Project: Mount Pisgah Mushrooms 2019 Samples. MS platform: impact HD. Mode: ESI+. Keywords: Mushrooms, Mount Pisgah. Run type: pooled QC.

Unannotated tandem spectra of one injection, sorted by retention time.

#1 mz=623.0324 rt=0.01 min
strong (>30%): 477.986 540.004 558.016 623.031
medium (5-30%): 289.931 331.944 351.952 353.948 393.964 413.970 415.966 455.981 457.978 475.989 541.008
weak (<5%): 269.921 559.014

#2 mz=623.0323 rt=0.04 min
strong (>30%): 477.986 540.004 623.032
medium (5-30%): 331.945 351.953 393.964 413.971 415.966 455.983 475.988 541.007 558.015
weak (<5%): 289.933 290.917 329.947 457.976 478.985

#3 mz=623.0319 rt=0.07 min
strong (>30%): 540.003 623.032
medium (5-30%): 331.945 351.948 393.964 413.970 415.967 455.984 457.982 475.990 477.984 541.006 558.014
weak (<5%): 289.930

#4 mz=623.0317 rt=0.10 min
strong (>30%): 540.003 623.032
medium (5-30%): 289.930 331.944 351.951 353.946 393.963 413.972 415.967 455.984 475.990 477.984 541.005 558.015
weak (<5%): 269.923 290.915 457.980

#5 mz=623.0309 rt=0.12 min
strong (>30%): 477.985 540.003 623.031
medium (5-30%): 331.944 393.962 413.970 415.965 455.982 475.988 541.009 558.014
weak (<5%): 289.930 351.951 353.947 457.980 559.020

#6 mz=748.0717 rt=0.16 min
strong (>30%): 644.012
medium (5-30%): 127.022 134.981 540.012 622.026 623.030 645.011

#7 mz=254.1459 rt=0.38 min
strong (>30%): 195.094
medium (5-30%): 125.045 167.096 196.105 227.014 254.146
weak (<5%): 70.033 98.032 124.012 194.109

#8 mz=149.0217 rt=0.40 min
strong (>30%): 114.976 132.988
medium (5-30%): 73.015 74.994 91.027 115.977 133.990 134.985
weak (<5%): 93.013 94.986 98.946 112.998 120.950 138.962

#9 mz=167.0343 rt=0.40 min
strong (>30%): 132.989 151.002
medium (5-30%): 73.014 74.994 84.930 103.027 114.978 120.056 134.987 149.023 152.002 153.002 167.035
weak (<5%): 149.082 164.963

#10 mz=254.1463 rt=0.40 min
strong (>30%): 167.096 195.094
medium (5-30%): 98.032 125.045 194.110 196.098 227.016 230.994 254.143
weak (<5%): 105.042 122.072

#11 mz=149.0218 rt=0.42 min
strong (>30%): 114.976 132.988
medium (5-30%): 72.014 73.015 74.995 90.947 91.028 93.006 114.927 118.035 121.993 123.989 131.012 132.041 132.939 133.988 134.985 149.021

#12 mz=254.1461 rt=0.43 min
strong (>30%): 195.093
medium (5-30%): 98.031 125.045 167.096 196.095 254.147
weak (<5%): 105.043 123.029 230.995

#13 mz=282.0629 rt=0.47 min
strong (>30%): 210.038 210.073 238.070
medium (5-30%): 105.041 182.040 211.079 239.074 282.063

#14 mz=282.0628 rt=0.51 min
strong (>30%): 210.038 210.073 238.071
medium (5-30%): 182.040 183.043 211.039 211.074 239.075 282.064

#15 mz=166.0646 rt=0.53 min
strong (>30%): 103.027 120.055
medium (5-30%): 77.007 84.929 91.024 93.040 95.023 104.030 121.057
weak (<5%): 79.023

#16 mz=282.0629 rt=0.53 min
strong (>30%): 182.039 210.037 210.073 238.070
medium (5-30%): 211.040 211.075 239.073 282.062

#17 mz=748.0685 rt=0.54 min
strong (>30%): 644.014
medium (5-30%): 127.024 175.014 541.031 622.024 645.007

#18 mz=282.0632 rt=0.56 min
strong (>30%): 182.040 210.037 210.073 238.071 282.063
medium (5-30%): 81.040 211.041 239.075
weak (<5%): 105.039 183.046 211.070 230.907

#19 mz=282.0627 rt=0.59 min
strong (>30%): 210.037 210.073 238.070 282.063
medium (5-30%): 124.011 130.976 132.055 142.986 154.033 162.031 167.052 174.968 180.043 182.041 183.042 193.072 209.019 239.074

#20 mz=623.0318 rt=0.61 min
strong (>30%): 477.986 540.004 623.032
medium (5-30%): 289.931 331.944 351.952 393.963 413.971 415.965 455.983 457.980 475.990 541.005 558.013
weak (<5%): 329.947 333.940 353.947 478.987

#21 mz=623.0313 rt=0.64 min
strong (>30%): 477.985 540.004 623.032
medium (5-30%): 289.932 331.943 351.950 393.962 413.971 415.967 455.984 475.990 541.008 558.015
weak (<5%): 269.924 290.915 353.949 457.977 559.019

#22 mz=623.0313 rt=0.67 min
strong (>30%): 540.003 623.031
medium (5-30%): 331.945 351.951 393.962 413.971 415.964 455.983 475.988 477.984 541.007 558.015
weak (<5%): 289.929 353.948 395.959 457.978

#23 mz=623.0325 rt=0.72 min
strong (>30%): 540.003 623.031
medium (5-30%): 289.931 331.943 351.950 393.962 413.973 415.965 455.983 475.990 477.985 541.008 558.015
weak (<5%): 353.947 457.976 559.015

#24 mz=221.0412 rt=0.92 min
strong (>30%): 108.041 185.062 186.070 221.041
medium (5-30%): 86.066 107.032 109.047 128.961 153.118 187.073

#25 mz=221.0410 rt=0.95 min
strong (>30%): 107.033 108.040 185.062 186.070 221.043
medium (5-30%): 93.041 109.045 120.055 158.050 169.041 187.072
weak (<5%): 134.045

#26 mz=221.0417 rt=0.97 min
strong (>30%): 108.041 185.061 186.070
medium (5-30%): 107.032 159.056 169.039 170.052 187.073 221.043
weak (<5%): 80.019 89.040

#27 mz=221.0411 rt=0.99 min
strong (>30%): 107.032 108.041 185.061 186.070
medium (5-30%): 72.012 86.066 105.038 108.018 147.082 187.068 221.041

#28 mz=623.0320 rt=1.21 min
strong (>30%): 540.005 623.032
medium (5-30%): 289.932 331.943 351.949 393.964 413.971 415.967 455.981 475.988 477.983 541.005 558.016
weak (<5%): 291.928 457.982 478.982 559.014

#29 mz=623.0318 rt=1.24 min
strong (>30%): 540.004 623.032
medium (5-30%): 331.942 351.952 393.963 413.971 415.965 455.984 457.976 475.988 477.985 541.007 558.015
weak (<5%): 289.930 290.916 333.938 353.947

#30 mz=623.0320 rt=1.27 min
strong (>30%): 540.004 623.033
medium (5-30%): 289.930 331.944 351.951 393.964 413.970 415.967 455.985 475.989 477.985 478.985 541.007 558.016
weak (<5%): 353.950 457.980

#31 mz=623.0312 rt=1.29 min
strong (>30%): 540.004 623.031
medium (5-30%): 331.944 351.949 393.964 413.970 415.966 455.983 475.988 477.985 541.007 558.013
weak (<5%): 287.937 289.929 353.946 457.979 478.983 559.015

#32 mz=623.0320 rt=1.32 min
strong (>30%): 477.985 540.003 623.032
medium (5-30%): 289.931 331.944 393.965 413.971 415.965 455.982 457.976 475.989 541.007 558.015
weak (<5%): 351.951

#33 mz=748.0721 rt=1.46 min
strong (>30%): 644.012
medium (5-30%): 127.022 134.978 645.018
weak (<5%): 162.030 646.014

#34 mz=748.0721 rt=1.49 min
strong (>30%): 644.013
medium (5-30%): 127.022 134.976 338.920 645.034
weak (<5%): 396.914 622.030 646.010

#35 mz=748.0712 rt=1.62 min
strong (>30%): 644.012
medium (5-30%): 126.032 127.023 645.012

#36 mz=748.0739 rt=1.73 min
strong (>30%): 644.012
medium (5-30%): 127.023 645.017
weak (<5%): 622.026

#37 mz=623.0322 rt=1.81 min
strong (>30%): 540.004 558.015 623.032
medium (5-30%): 331.943 351.952 393.963 413.970 415.967 455.984 475.990 477.985 541.007
weak (<5%): 289.930 329.947 457.978

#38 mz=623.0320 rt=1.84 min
strong (>30%): 540.004 623.031
medium (5-30%): 331.943 351.950 393.964 413.972 415.966 455.983 475.989 477.983 541.006 558.015
weak (<5%): 269.921 287.935 353.945 457.978 478.983

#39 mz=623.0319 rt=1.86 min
strong (>30%): 540.005 623.032
medium (5-30%): 289.931 331.943 351.951 393.961 413.972 415.966 455.983 475.991 477.986 541.006 558.016
weak (<5%): 457.982 478.985

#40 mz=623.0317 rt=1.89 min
strong (>30%): 477.985 540.004 623.032
medium (5-30%): 331.942 393.963 413.971 415.966 455.983 457.979 475.990 541.006 558.013
weak (<5%): 289.931 351.952

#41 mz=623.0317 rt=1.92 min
strong (>30%): 540.003 623.031
medium (5-30%): 331.944 351.952 393.964 413.969 415.968 455.983 457.979 475.989 477.985 541.009 558.015
weak (<5%): 287.935 289.931 478.984

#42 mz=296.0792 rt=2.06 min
strong (>30%): 236.055 296.079
medium (5-30%): 200.050 237.058 268.045
weak (<5%): 81.041 134.976 168.057 180.060 209.066 219.003

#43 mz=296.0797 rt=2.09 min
strong (>30%): 296.079
medium (5-30%): 168.058 200.050 236.053 268.044
weak (<5%): 91.028 93.042 169.066 180.057 208.021 237.058 239.073 240.054 269.049

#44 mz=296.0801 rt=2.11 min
strong (>30%): 296.079
medium (5-30%): 200.048 236.054 240.049 268.048 269.049
weak (<5%): 165.102 168.059 208.021 209.065 237.058 250.161

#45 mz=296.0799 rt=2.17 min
strong (>30%): 296.078
medium (5-30%): 168.059 236.053 237.059 250.165 268.045 268.083
weak (<5%): 135.057

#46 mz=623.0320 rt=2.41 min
strong (>30%): 540.004 623.032
medium (5-30%): 331.943 351.950 393.964 413.969 415.966 455.981 475.990 477.985 541.006 558.015
weak (<5%): 289.932 373.957 457.980

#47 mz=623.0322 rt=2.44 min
strong (>30%): 540.003 623.032
medium (5-30%): 331.944 351.950 393.964 413.972 415.964 455.983 475.990 477.986 541.006 558.017
weak (<5%): 290.913 457.978 478.985

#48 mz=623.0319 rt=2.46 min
strong (>30%): 477.985 540.004 623.031
medium (5-30%): 289.931 331.945 351.949 393.965 413.970 415.965 455.984 457.979 475.991 541.005 558.015
weak (<5%): 353.947

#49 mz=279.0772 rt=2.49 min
strong (>30%): 92.020 108.017 124.061 155.989 186.013 204.025
medium (5-30%): 93.026 122.045 205.029 213.096 279.078
weak (<5%): 125.045

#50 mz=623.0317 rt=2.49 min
strong (>30%): 540.004 623.031
medium (5-30%): 289.929 331.944 351.950 393.962 413.971 415.966 455.981 475.988 477.985 541.005 558.013
weak (<5%): 457.977

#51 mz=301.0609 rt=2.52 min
strong (>30%): 301.061
medium (5-30%): 108.017 145.037 146.044 226.009
weak (<5%): 92.019 124.060 142.989 155.988 162.017 204.032 208.001 215.114 216.053

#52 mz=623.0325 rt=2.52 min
strong (>30%): 477.986 540.004 623.032
medium (5-30%): 289.930 331.942 351.950 393.963 413.971 415.966 455.982 475.989 541.008 558.016
weak (<5%): 279.078 323.044 457.980

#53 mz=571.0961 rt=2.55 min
strong (>30%): 301.061
medium (5-30%): 293.001 302.063
weak (<5%): 303.058

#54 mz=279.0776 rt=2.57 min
strong (>30%): 92.020 108.017 124.061 155.989 204.025
medium (5-30%): 109.020 122.045 186.013 213.096 279.077
weak (<5%): 125.064

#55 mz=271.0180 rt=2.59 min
strong (>30%): 92.020 108.017 155.989
medium (5-30%): 65.006 93.024 109.019 110.035 116.001
weak (<5%): 156.992

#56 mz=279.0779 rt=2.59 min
strong (>30%): 92.020 108.017 124.061 155.989 186.013 204.025
medium (5-30%): 95.031 122.045 213.095 279.077
weak (<5%): 110.035 120.031 156.993

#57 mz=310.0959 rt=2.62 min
strong (>30%): 238.070 310.096
medium (5-30%): 182.040 210.037 210.074 239.074 282.062
weak (<5%): 283.066

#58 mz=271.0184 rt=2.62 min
strong (>30%): 92.020 108.017 155.989
medium (5-30%): 65.005 116.001 130.975 154.981 182.979
weak (<5%): 109.020 110.032 136.967 156.994 219.002

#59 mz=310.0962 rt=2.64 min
strong (>30%): 238.070 282.063 310.096
medium (5-30%): 182.040 210.038 210.074 239.074 283.066
weak (<5%): 211.041

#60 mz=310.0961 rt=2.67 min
strong (>30%): 210.038 238.071 282.063 310.096
medium (5-30%): 182.040 210.073 239.073 283.066
weak (<5%): 211.040

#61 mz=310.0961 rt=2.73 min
strong (>30%): 210.036 238.071 282.063 310.096
medium (5-30%): 182.040 210.073 239.075 283.066

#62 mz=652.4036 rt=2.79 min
strong (>30%): 244.114
medium (5-30%): 147.053 169.112 185.145 197.110 213.142 245.117 310.201 440.245
weak (<5%): 409.272

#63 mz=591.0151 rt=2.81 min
strong (>30%): 306.991
medium (5-30%): 307.993 308.988
weak (<5%): 155.989 325.002

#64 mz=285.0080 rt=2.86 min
strong (>30%): 92.020 108.017 155.989
medium (5-30%): 65.006 109.021 110.034 129.992
weak (<5%): 93.024 156.991

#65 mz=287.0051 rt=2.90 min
strong (>30%): 92.021 108.017 155.989
medium (5-30%): 65.008 110.044 120.028 129.991 142.989 156.987 157.985 178.116 223.139
weak (<5%): 116.045 116.973 123.089 133.074 160.970 178.979

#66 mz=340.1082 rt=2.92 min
strong (>30%): 210.038 282.063
medium (5-30%): 182.040 211.040 254.032 283.067 312.075 340.107
weak (<5%): 235.050

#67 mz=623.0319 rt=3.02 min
strong (>30%): 477.985 540.004 623.031
medium (5-30%): 331.944 351.951 393.964 413.968 415.965 455.982 457.979 475.989 541.007 558.015
weak (<5%): 269.924 289.932 290.916 353.946 395.959

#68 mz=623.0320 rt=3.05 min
strong (>30%): 477.984 540.003 623.032
medium (5-30%): 289.929 331.943 351.950 393.963 413.973 415.965 455.982 457.978 475.989 541.006 558.016
weak (<5%): 290.916 291.924 329.949 478.983

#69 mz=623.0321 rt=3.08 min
strong (>30%): 477.985 540.003 623.032
medium (5-30%): 289.931 331.944 351.949 393.964 413.972 415.965 455.983 475.991 541.006 558.016
weak (<5%): 269.922 353.945 457.981 478.981 559.017

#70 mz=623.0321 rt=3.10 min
strong (>30%): 477.986 540.004 623.031
medium (5-30%): 289.930 331.943 351.952 393.963 413.969 415.967 455.983 475.989 478.982 541.008 558.013
weak (<5%): 269.924 287.936 329.946 457.981

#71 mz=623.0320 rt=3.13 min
strong (>30%): 477.985 540.003 558.014 623.032
medium (5-30%): 289.931 331.943 351.948 393.963 413.971 415.967 455.982 457.977 475.990 541.007
weak (<5%): 290.917 291.926 353.946 478.979

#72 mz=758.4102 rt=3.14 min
strong (>30%): 344.172 588.300
medium (5-30%): 70.031 199.089 217.115 227.086 228.089 245.111 247.115 268.151 326.164 345.174 387.229 491.245 589.301 758.410
weak (<5%): 171.090 590.297

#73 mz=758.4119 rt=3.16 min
strong (>30%): 344.172 588.303
medium (5-30%): 134.978 140.049 176.045 199.088 217.116 227.085 229.086 245.109 273.146 326.161 345.175 471.213 491.243 589.304
weak (<5%): 415.231 755.344

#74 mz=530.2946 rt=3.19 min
strong (>30%): 127.062 155.059 229.139
medium (5-30%): 70.033 120.054 183.133 217.118 230.142 274.144 284.128
